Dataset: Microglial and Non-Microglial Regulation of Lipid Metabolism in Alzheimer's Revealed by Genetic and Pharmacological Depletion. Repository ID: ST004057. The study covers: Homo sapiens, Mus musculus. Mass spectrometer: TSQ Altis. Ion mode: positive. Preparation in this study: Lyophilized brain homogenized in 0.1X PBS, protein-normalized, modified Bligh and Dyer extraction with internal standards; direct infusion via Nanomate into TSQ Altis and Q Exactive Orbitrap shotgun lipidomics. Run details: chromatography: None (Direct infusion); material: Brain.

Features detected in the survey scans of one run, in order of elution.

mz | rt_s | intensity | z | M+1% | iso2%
675.1 | 389 | 2.7e5 | - | - | -
659.4 | 389 | 2.6e5 | - | - | -
650.5 | 389 | 2.5e5 | - | - | -
624.6 | 389 | 2.2e5 | - | - | -
972.1 | 390 | 3.5e5 | 1 | 72 | -
995.7 | 390 | 3.1e5 | - | - | -
686.8 | 390 | 2.8e5 | - | - | -
905.7 | 390 | 2.6e5 | - | - | -
879.9 | 391 | 3.0e5 | - | - | -
984.9 | 391 | 2.8e5 | - | - | -
627.2 | 391 | 2.7e5 | - | - | -
703.6 | 392 | 3.5e5 | - | - | -
688.2 | 392 | 3.0e5 | - | - | -
646.1 | 392 | 2.7e5 | - | - | -
865.9 | 392 | 2.0e5 | - | - | -
985.5 | 392 | 3.6e5 | - | - | -
752.2 | 392 | 3.5e5 | - | - | -
670.6 | 392 | 3.1e5 | - | - | -
957.4 | 392 | 2.8e5 | - | - | -
999.1 | 392 | 2.6e5 | - | - | -
664.6 | 392 | 2.5e5 | - | - | -
755.8 | 392 | 2.2e5 | - | - | -
609.8 | 392 | 2.2e5 | - | - | -
964.5 | 393 | 3.2e5 | - | - | -
778.0 | 393 | 3.1e5 | - | - | -
991.6 | 393 | 3.0e5 | - | - | -
615.0 | 393 | 2.9e5 | - | - | -
943.3 | 393 | 2.8e5 | - | - | -
615.7 | 393 | 2.4e5 | - | - | -
941.1 | 393 | 2.4e5 | - | - | -
634.1 | 393 | 2.3e5 | - | - | -
657.9 | 393 | 2.3e5 | - | - | -
716.0 | 393 | 2.0e5 | - | - | -
746.7 | 394 | 3.6e5 | - | - | -
617.2 | 394 | 3.0e5 | - | - | -
689.1 | 394 | 2.7e5 | - | - | -
654.8 | 394 | 2.5e5 | - | - | -
674.1 | 394 | 2.4e5 | - | - | -
710.0 | 394 | 2.3e5 | - | - | -
928.5 | 395 | 3.7e5 | - | - | -
987.8 | 395 | 3.5e5 | - | - | -
601.5 | 395 | 2.7e5 | - | - | -
919.0 | 395 | 2.5e5 | - | - | -
655.9 | 395 | 2.5e5 | - | - | -
875.0 | 395 | 2.3e5 | - | - | -
935.0 | 395 | 2.2e5 | - | - | -
898.0 | 395 | 1.7e5 | - | - | -
900.7 | 396 | 3.6e5 | - | - | -
916.1 | 396 | 3.1e5 | - | - | -
603.8 | 396 | 3.6e5 | - | - | -
913.0 | 396 | 3.3e5 | - | - | -
728.2 | 396 | 2.3e5 | - | - | -
661.6 | 396 | 2.3e5 | - | - | -
981.7 | 397 | 2.9e5 | - | - | -
967.1 | 397 | 2.5e5 | - | - | -
911.1 | 397 | 2.4e5 | - | - | -
626.9 | 397 | 2.3e5 | - | - | -
646.9 | 397 | 2.0e5 | - | - | -
645.0 | 398 | 2.7e5 | - | - | -
831.0 | 398 | 2.7e5 | - | - | -
917.9 | 399 | 2.9e5 | - | - | -
964.7 | 399 | 2.8e5 | - | - | -
705.8 | 399 | 2.6e5 | - | - | -
628.9 | 399 | 2.4e5 | - | - | -
714.8 | 399 | 1.9e5 | - | - | -
894.0 | 399 | 1.9e5 | - | - | -
928.9 | 400 | 3.5e5 | - | - | -
984.1 | 400 | 3.1e5 | - | - | -
829.8 | 400 | 2.8e5 | - | - | -
875.8 | 400 | 2.4e5 | - | - | -
879.0 | 400 | 2.3e5 | - | - | -
974.2 | 400 | 3.0e5 | - | - | -
644.3 | 400 | 2.5e5 | - | - | -
982.2 | 400 | 2.4e5 | - | - | -
988.3 | 400 | 2.4e5 | - | - | -
958.1 | 400 | 2.3e5 | - | - | -
614.9 | 400 | 2.2e5 | - | - | -
638.0 | 400 | 1.8e5 | - | - | -
642.5 | 401 | 3.0e5 | - | - | -
915.0 | 401 | 2.9e5 | - | - | -
970.8 | 401 | 2.8e5 | - | - | -
762.8 | 401 | 2.8e5 | - | - | -
685.1 | 401 | 2.2e5 | - | - | -
756.2 | 402 | 3.7e5 | - | - | -
927.0 | 402 | 3.3e5 | - | - | -
655.4 | 402 | 2.9e5 | - | - | -
908.1 | 402 | 2.8e5 | - | - | -
972.9 | 402 | 2.7e5 | - | - | -
952.4 | 403 | 3.7e5 | - | - | -
938.8 | 403 | 3.3e5 | - | - | -
909.8 | 403 | 3.3e5 | - | - | -
993.0 | 403 | 3.2e5 | - | - | -
953.9 | 403 | 3.0e5 | - | - | -
968.8 | 403 | 3.0e5 | - | - | -
614.4 | 403 | 3.0e5 | - | - | -
966.1 | 403 | 2.7e5 | - | - | -
940.9 | 403 | 2.5e5 | - | - | -
827.2 | 404 | 3.6e5 | - | - | -
904.8 | 404 | 3.2e5 | - | - | -
659.7 | 404 | 2.7e5 | - | - | -
